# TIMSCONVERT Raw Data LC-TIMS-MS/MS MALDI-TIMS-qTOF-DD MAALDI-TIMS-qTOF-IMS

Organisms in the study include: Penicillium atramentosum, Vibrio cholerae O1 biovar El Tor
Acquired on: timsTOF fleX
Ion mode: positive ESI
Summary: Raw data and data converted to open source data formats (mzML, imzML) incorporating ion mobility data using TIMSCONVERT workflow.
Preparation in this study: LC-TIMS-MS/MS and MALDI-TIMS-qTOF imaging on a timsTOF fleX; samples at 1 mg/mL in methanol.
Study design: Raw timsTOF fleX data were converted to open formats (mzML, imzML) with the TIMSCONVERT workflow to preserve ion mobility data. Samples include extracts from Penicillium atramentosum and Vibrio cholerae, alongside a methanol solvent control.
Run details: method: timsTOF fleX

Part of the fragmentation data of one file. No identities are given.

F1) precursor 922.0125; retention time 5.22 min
Ion m/z             relative abundance
122.164             1
640.577             7
644.502             6
646.490             4
670.569             13
694.580             9
696.484             7
700.586             11
716.464             4
738.517             7
758.534             5
762.465             3
771.774             3
798.411             8
803.357             7
803.380             8
808.350             4
819.368             5
823.553             5
827.531             4
849.412             3
863.392             6
905.493             4
922.002             60
922.006             100
922.011             36
922.016             24
922.021             66
922.026             45

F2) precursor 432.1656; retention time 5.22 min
Ion m/z             relative abundance
107.053             11
108.057             25
109.065             13
134.051             21
163.064             12
183.057             26
219.116             11
222.064             14
320.117             12
331.158             14
334.089             14
334.098             16
335.104             12
346.093             16
346.096             40
346.102             11
347.096             24
363.092             100
363.095             22
363.098             79
363.104             21
364.110             14
366.106             13
366.124             11
396.243             16
400.141             20
400.150             10
402.135             12
402.166             12
403.165             48
403.168             30
403.171             21
403.175             14
415.306             11
432.169             19
432.172             42

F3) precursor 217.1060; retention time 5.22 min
Ion m/z             relative abundance
98.062              12
133.929             2
134.955             14
138.955             4
140.921             10
152.956             11
157.967             9
189.057             1
194.947             7
204.939             4
217.105             37
217.107             73
217.109             100

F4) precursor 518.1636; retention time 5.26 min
Ion m/z             relative abundance
315.065             20
358.072             9
391.092             23
418.077             41
418.106             30
419.086             38
420.096             12
487.145             100
487.155             98
487.811             3
488.153             55
489.163             25
506.158             7
518.167             34

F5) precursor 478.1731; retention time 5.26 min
Ion m/z             relative abundance
143.106             10
143.108             12
143.113             13
155.041             19
168.068             10
171.056             12
185.072             11
214.079             13
234.091             11
248.048             15
250.063             12
307.080             11
350.088             12
350.091             15
364.065             12
378.079             11
378.082             23
378.085             17
378.089             83
378.092             15
379.082             16
379.091             100
379.094             61
379.097             23
380.095             35
409.104             15
410.109             20
410.163             12
447.152             21
447.155             40
447.158             72
447.165             20
448.158             21
449.165             12
478.174             16
478.177             26

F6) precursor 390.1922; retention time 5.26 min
Ion m/z             relative abundance
95.062              9
95.064              6
97.041              4
106.041             4
107.051             5
108.056             14
108.057             9
108.059             8
109.065             4
109.067             17
120.058             11
121.045             4
121.062             6
125.040             5
130.065             6
130.067             10
137.056             8
144.083             5
148.052             6
149.036             5
162.032             5
164.071             4
165.078             4
165.080             6
165.084             6
192.066             4
193.072             12
193.074             16
193.076             7
193.087             4
322.128             8
322.131             38
322.134             31
322.136             8
390.192             40
390.195             100

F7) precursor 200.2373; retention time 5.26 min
Ion m/z             relative abundance
200.236             33
200.238             100
200.241             73
200.243             44

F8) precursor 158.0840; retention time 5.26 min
Ion m/z             relative abundance
100.020             18
103.052             3
103.054             20
103.058             13
106.108             3
114.047             17
115.041             19
115.055             64
115.057             79
115.058             12
116.052             27
116.062             18
116.064             15
117.057             20
117.062             10
117.072             24
128.051             21
128.062             33
130.065             32
130.067             100
130.069             34
130.899             19
131.075             27
131.134             4
141.057             29
141.058             35
141.060             44
143.072             10
143.076             16
158.084             40
158.086             27
158.088             87

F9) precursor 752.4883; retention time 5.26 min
Ion m/z             relative abundance
103.041             37
133.087             41
219.123             23
422.662             6
658.409             24
734.464             19
750.486             32
752.492             100

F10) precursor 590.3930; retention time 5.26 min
Ion m/z             relative abundance
102.069             89
103.038             49
103.079             43
131.113             49
133.087             100
145.086             34
147.103             41
172.886             41
179.118             48
221.140             38
224.137             86
228.150             67
235.156             42
238.168             48
250.804             53
251.179             73
324.714             65
367.235             90
377.219             57
411.781             62
417.289             42
433.793             43
466.695             33
478.668             38
483.316             39
497.305             53
503.137             59
529.821             35
548.771             48
571.370             38
582.381             47
584.854             43
590.390             60
590.394             48
590.397             54
590.401             43

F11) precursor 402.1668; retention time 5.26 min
Ion m/z             relative abundance
101.036             39
119.088             43
130.067             64
144.072             48
155.053             37
155.063             52
155.065             86
156.046             40
170.069             43
170.073             100
171.060             38
171.077             38
173.075             53
185.078             48
186.086             37
198.066             61
198.069             37
199.077             88
213.067             37
213.070             48
214.074             58
215.070             38
215.081             60
230.093             71
283.152             37
298.157             51
300.755             56
302.061             40
303.086             70
303.089             64
356.133             58
367.186             38
371.143             46
371.146             68
371.149             63
378.946             51

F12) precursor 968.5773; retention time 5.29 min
Ion m/z             relative abundance
120.084             10
217.135             8
473.276             4
473.283             8
497.326             9
912.062             8
968.568             23
968.587             100
